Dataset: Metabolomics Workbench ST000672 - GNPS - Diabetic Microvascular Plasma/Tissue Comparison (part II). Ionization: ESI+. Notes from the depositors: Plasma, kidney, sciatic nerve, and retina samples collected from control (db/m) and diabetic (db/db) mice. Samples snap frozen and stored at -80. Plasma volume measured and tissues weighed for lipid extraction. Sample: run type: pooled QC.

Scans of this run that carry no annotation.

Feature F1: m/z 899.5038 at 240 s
714.5280: 12, 887.3944: 14
890.3500: 73, 891.3717: 999
892.3619: 135, 892.4047: 14
892.4343: 14

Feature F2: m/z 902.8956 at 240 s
571.1610: 13, 649.2084: 38
650.2131: 13, 689.2400: 46
690.2458: 16, 729.2721: 15
767.2873: 109, 768.2911: 51
807.3188: 85, 808.3208: 40
882.5348: 11, 885.3629: 999
886.3661: 745, 887.3656: 19
902.8929: 52

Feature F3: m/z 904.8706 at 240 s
650.2100: 13, 651.2196: 14
689.2388: 13, 690.2444: 15
691.2511: 20, 767.2922: 28
768.2872: 26, 769.2925: 73
807.3155: 16, 808.3213: 17
809.3248: 62, 885.3611: 350
886.3670: 96, 887.3698: 999
888.3735: 207, 889.3768: 36
902.3921: 22, 904.8675: 112

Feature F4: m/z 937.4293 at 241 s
88.1144: 22, 649.2094: 29
767.2878: 42, 807.3095: 36
885.3629: 999, 886.3628: 19
902.3931: 220, 907.3593: 41
937.4346: 81

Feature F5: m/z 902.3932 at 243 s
119.0865: 13, 571.1626: 21
611.1935: 11, 649.2082: 60
689.2390: 67, 729.2714: 29
767.2845: 145, 807.3162: 122
882.5395: 28, 885.3619: 999
886.3592: 12, 886.6114: 45
886.8821: 20, 887.0834: 63
887.3167: 80, 887.5375: 67
887.7604: 54, 888.0135: 29
902.3892: 122

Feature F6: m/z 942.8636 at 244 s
689.2417: 17, 767.2950: 22
807.3067: 12, 885.3664: 367
886.3713: 21, 904.3352: 999
904.8442: 37, 907.3531: 10
912.8283: 10, 934.3522: 31
942.8593: 622

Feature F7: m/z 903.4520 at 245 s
119.0867: 10, 572.1674: 10
649.2084: 29, 650.2128: 41
689.2401: 29, 690.2435: 49
730.2748: 18, 767.2866: 60
768.2887: 128, 807.3183: 35
808.3201: 111, 883.5361: 24
885.3634: 262, 886.3656: 999
887.3664: 232, 888.0870: 13
888.3253: 60, 888.7673: 19

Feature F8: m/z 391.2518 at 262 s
57.0730: 20, 71.0877: 31
113.1333: 24, 121.0284: 25
149.0235: 999, 167.0340: 127
261.1480: 26, 279.1593: 76

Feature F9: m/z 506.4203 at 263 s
83.0512: 11, 88.0814: 17
88.1144: 463, 98.0938: 48
102.1312: 137, 116.1069: 116
116.1449: 311, 123.0778: 20
200.9416: 34, 367.3371: 23
446.2790: 38, 453.2191: 85
471.2440: 13, 488.3880: 53
488.4224: 27, 489.2821: 13
506.4208: 999

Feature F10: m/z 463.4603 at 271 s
58.0673: 10, 88.1112: 8
123.1171: 18, 164.9814: 8
165.9813: 13, 179.9992: 17
247.0585: 7, 248.0617: 11
262.0730: 13, 289.2944: 16
307.3077: 13, 324.3274: 9
364.3517: 5, 390.3715: 137
403.3531: 7, 428.2536: 194
430.0785: 6, 446.1317: 11
446.4316: 29, 463.4587: 999

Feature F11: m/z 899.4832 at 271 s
184.0759: 15, 385.2733: 14
503.1862: 580, 504.2029: 10
601.1627: 17, 622.4885: 14
695.4979: 915, 696.5078: 51
697.5011: 15, 781.3394: 13
831.4300: 245, 880.5026: 129
880.5493: 37, 882.5250: 21
896.5944: 35, 896.6713: 10
899.4814: 999

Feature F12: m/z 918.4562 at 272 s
223.9702: 18, 367.1958: 8
503.1856: 389, 590.2188: 10
695.5014: 11, 733.4548: 28
831.4230: 183, 915.5020: 5
918.4601: 999

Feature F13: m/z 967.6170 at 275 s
88.1161: 17, 695.5015: 729
880.3966: 9, 880.5084: 803
918.4564: 9, 934.4200: 9
937.4256: 34, 937.4583: 12
967.6108: 999

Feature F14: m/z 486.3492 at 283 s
59.0668: 6, 88.0875: 10
88.1149: 322, 100.1125: 8
100.1218: 5, 260.0187: 18
299.1608: 14, 338.9659: 9
357.1790: 15, 387.1026: 11
399.2567: 26, 415.2821: 17
423.4037: 17, 426.1176: 17
426.2954: 17, 426.3214: 52
428.3830: 11, 469.3984: 6
486.3530: 999

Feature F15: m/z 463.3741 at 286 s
59.0630: 73, 73.0847: 24
81.0719: 7, 81.0884: 7
84.0823: 15, 88.1125: 98
100.1162: 36, 321.2383: 7
342.0157: 86, 364.1735: 15
368.3454: 8, 376.2560: 31
390.3795: 102, 403.3578: 8
430.0949: 124, 445.4357: 56
446.1244: 168, 463.3674: 999

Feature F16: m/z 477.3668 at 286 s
59.0631: 380, 84.0878: 13
86.0970: 13, 88.1142: 15
102.1264: 45, 123.1204: 27
165.0609: 13, 231.2436: 15
250.1732: 15, 295.2002: 8
321.3230: 18, 394.1923: 15
394.2441: 44, 404.3799: 41
416.9376: 30, 417.1970: 5
459.2042: 16, 460.2753: 40
477.3706: 999

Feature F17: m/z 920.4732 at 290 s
369.2157: 9, 503.1831: 51
504.1865: 21, 505.1999: 619
592.2297: 10, 697.5054: 9
833.4401: 235, 917.5402: 7
920.4719: 999

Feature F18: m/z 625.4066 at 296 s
105.0723: 143, 119.0509: 19
221.0832: 43, 235.1358: 35
296.0991: 10, 431.3629: 72
501.3088: 39, 504.4561: 142
504.4774: 26, 607.5325: 14
625.4103: 999

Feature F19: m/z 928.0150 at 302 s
184.0734: 8, 199.1466: 7
385.2853: 15, 503.1905: 70
517.4793: 11, 531.2190: 348
532.2133: 81, 532.2383: 38
561.4921: 6, 650.5319: 92
723.4915: 21, 723.5309: 389
724.5347: 351, 859.4237: 14
859.4513: 30, 860.4490: 96
903.5031: 63, 908.5182: 21
908.5369: 86, 909.5472: 71
928.0143: 999

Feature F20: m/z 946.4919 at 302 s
503.1857: 32, 531.2162: 657
761.4969: 7, 859.4576: 238
901.3482: 16, 946.4858: 999

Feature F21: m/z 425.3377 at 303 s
59.0620: 40, 83.0883: 7
84.0819: 9, 88.1140: 31
89.0618: 6, 102.1307: 32
133.0849: 27, 149.0314: 7
172.9769: 17, 239.1468: 47
240.1457: 12, 243.2865: 11
284.2942: 59, 323.2304: 13
324.1891: 10, 338.2038: 17
338.3102: 7, 366.3654: 25
366.3849: 6, 383.1991: 14
407.3539: 18, 408.3264: 26
425.3359: 999

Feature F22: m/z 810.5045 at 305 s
59.0592: 7, 133.0959: 9
147.1155: 6, 155.0140: 6
159.1152: 6, 169.1022: 8
173.1266: 11, 184.0716: 34
227.1826: 6, 269.2199: 16
293.2278: 10, 311.2301: 36
311.2527: 8, 367.2746: 8
385.2738: 27, 387.2682: 10
439.2809: 12, 517.4630: 7
623.4929: 81, 624.5024: 119
625.5081: 513, 625.5602: 8
627.5334: 23, 630.6083: 7
669.5420: 51, 695.5001: 325
695.5355: 12, 751.4851: 10
751.5283: 38, 752.4844: 6
752.5298: 18, 767.5170: 8
793.4280: 14, 793.4756: 163
793.6306: 6, 810.5098: 999

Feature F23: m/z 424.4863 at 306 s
59.0645: 61, 88.1143: 44
89.0606: 19, 102.1319: 13
133.0876: 60, 149.0238: 10
177.1119: 27, 210.1530: 9
214.2516: 12, 236.1511: 10
239.1476: 224, 242.2807: 21
325.2814: 24, 337.2032: 19
337.2291: 19, 389.2812: 12
407.3381: 122, 407.3958: 13
424.4875: 999

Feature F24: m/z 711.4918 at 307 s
59.0641: 16, 413.2571: 31
506.4704: 7, 517.4656: 21
519.4838: 7, 520.4655: 21
520.4921: 21, 570.4533: 70
694.3628: 8, 711.4944: 999

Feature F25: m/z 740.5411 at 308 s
88.1136: 82, 350.3051: 6
350.3412: 177, 391.3057: 10
414.2689: 7, 414.2933: 10
517.4672: 8, 550.4657: 8
550.4880: 9, 550.5072: 13
551.4946: 198, 597.4932: 12
599.5027: 13, 625.5160: 43
681.4550: 49, 681.5101: 22
722.4949: 14, 723.4934: 29
723.5155: 9, 740.5439: 999

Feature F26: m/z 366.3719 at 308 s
59.0596: 17, 84.0824: 7
88.1135: 281, 102.0939: 7
139.0400: 20, 146.0666: 12
181.0713: 23, 201.0468: 84
203.0558: 14, 222.1246: 11
223.1091: 48, 265.1326: 28
278.2068: 33, 279.0926: 636
282.1779: 8, 282.1880: 35
283.1511: 25, 284.2932: 406
306.1654: 13, 324.1616: 35
349.2891: 18, 349.2984: 13
366.3744: 999

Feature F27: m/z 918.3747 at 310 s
431.1449: 10, 503.1862: 209
517.4688: 11, 605.5600: 12
607.1846: 15, 650.5187: 12
663.5218: 28, 783.2657: 47
823.2870: 21, 831.4081: 49
831.4342: 14, 859.5131: 21
901.3449: 999, 918.3773: 170

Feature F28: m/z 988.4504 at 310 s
88.1131: 45, 457.2750: 16
517.4765: 29, 518.4780: 34
596.2014: 9, 596.2255: 9
813.4776: 21, 841.4727: 27
901.4365: 6, 928.4395: 9
928.5011: 184, 930.5405: 73
953.5386: 11, 970.4755: 12
988.4442: 999

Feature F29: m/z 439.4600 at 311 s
59.0630: 53, 88.1132: 999
102.0882: 28, 133.0847: 32
155.0291: 23, 239.1521: 100
240.1609: 43, 340.3547: 93
352.1857: 69, 352.3456: 52
352.3613: 302, 379.2885: 143
394.2931: 18, 422.2659: 19
422.3195: 76, 422.3514: 227
439.4570: 896

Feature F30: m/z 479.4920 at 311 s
88.1135: 999, 89.1168: 220
123.1157: 12, 340.3561: 13
462.4668: 35, 477.9913: 10
479.4929: 438

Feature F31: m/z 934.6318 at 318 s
184.0729: 67, 207.9969: 63
209.0014: 12, 415.1758: 27
471.2332: 32, 519.2481: 11
527.2990: 47, 543.4814: 12
563.2234: 16, 581.2365: 31
583.3524: 16, 619.2905: 25
637.2972: 51, 675.3507: 44
693.3591: 63, 726.5424: 11
727.5519: 49, 731.4127: 52
747.5282: 23, 748.5300: 32
749.4210: 105, 749.5331: 238
787.4794: 15, 805.4669: 11
805.4962: 23, 835.5106: 12
846.5013: 14, 847.5189: 55
861.5543: 26, 874.4545: 19
876.5478: 999, 934.6315: 569

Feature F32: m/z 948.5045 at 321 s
503.1846: 21, 532.2245: 9
533.2323: 644, 725.5326: 7
861.4686: 217, 888.4244: 9
948.5042: 999

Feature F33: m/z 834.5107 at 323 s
184.0723: 23, 341.3044: 7
383.2585: 6, 649.5151: 569
693.4829: 370, 774.4302: 8
791.4520: 16, 834.5083: 999

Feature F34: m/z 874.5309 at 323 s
614.5262: 22, 675.5471: 6
689.6383: 33, 691.4670: 159
787.4548: 8, 815.4608: 127
874.5316: 999

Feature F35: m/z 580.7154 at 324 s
88.1128: 314, 102.1274: 22
544.4792: 12, 580.7147: 999

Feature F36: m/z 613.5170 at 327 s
57.0711: 7, 109.1045: 10
117.0732: 5, 119.0884: 11
123.1161: 8, 132.1384: 14
203.1800: 17, 281.0526: 12
327.2890: 138, 381.2950: 9
488.0566: 48, 517.4622: 69
517.4850: 28, 519.4914: 328
553.3859: 11, 613.5200: 999

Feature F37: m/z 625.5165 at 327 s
59.0655: 10, 88.1146: 9
100.1105: 14, 111.1172: 8
133.1144: 16, 207.0428: 11
208.0320: 9, 339.2845: 33
341.2812: 11, 341.3068: 50
367.1977: 30, 413.2657: 47
458.3887: 8, 487.3584: 31
504.4544: 27, 531.4897: 198
607.5354: 24, 607.5458: 15
625.5142: 999

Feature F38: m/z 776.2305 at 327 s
147.0650: 6, 149.0454: 9
167.0509: 6, 184.0717: 16
207.0383: 14, 223.0648: 39
266.9988: 71, 281.0500: 124
297.0801: 50, 324.9874: 11
326.9661: 8, 341.0207: 105
355.0693: 364, 371.1002: 303
389.1019: 30, 415.0287: 16
415.0412: 9, 429.0851: 155
445.1176: 162, 503.1057: 116
503.1346: 6, 519.1406: 43
591.3574: 18, 591.5264: 8
593.1650: 8, 593.4177: 6
593.4440: 11, 609.2499: 8
661.5964: 42, 717.4398: 37
725.1953: 9, 741.1883: 121
741.2189: 24, 758.5598: 7
759.5942: 7, 776.2270: 999

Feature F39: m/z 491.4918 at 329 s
55.0586: 14, 58.0675: 8
59.0619: 5, 83.0854: 25
84.0808: 9, 84.0922: 17
88.1155: 8, 100.1137: 377
101.0705: 10, 101.1164: 150
123.1163: 11, 149.0207: 23
165.0925: 10, 165.1037: 5
335.3314: 21, 352.3593: 29
391.2772: 8, 392.2876: 21
418.4055: 89, 418.4259: 8
474.4589: 38, 474.4807: 9
489.8398: 12, 491.4945: 999

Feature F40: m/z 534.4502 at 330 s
59.0637: 20, 88.1131: 865
102.1314: 13, 123.1184: 29
143.1204: 32, 144.1183: 27
265.2638: 14, 395.3853: 62
397.0602: 44, 409.0800: 18
434.9547: 37, 439.1275: 28
460.4014: 57, 461.4213: 232
534.4521: 999
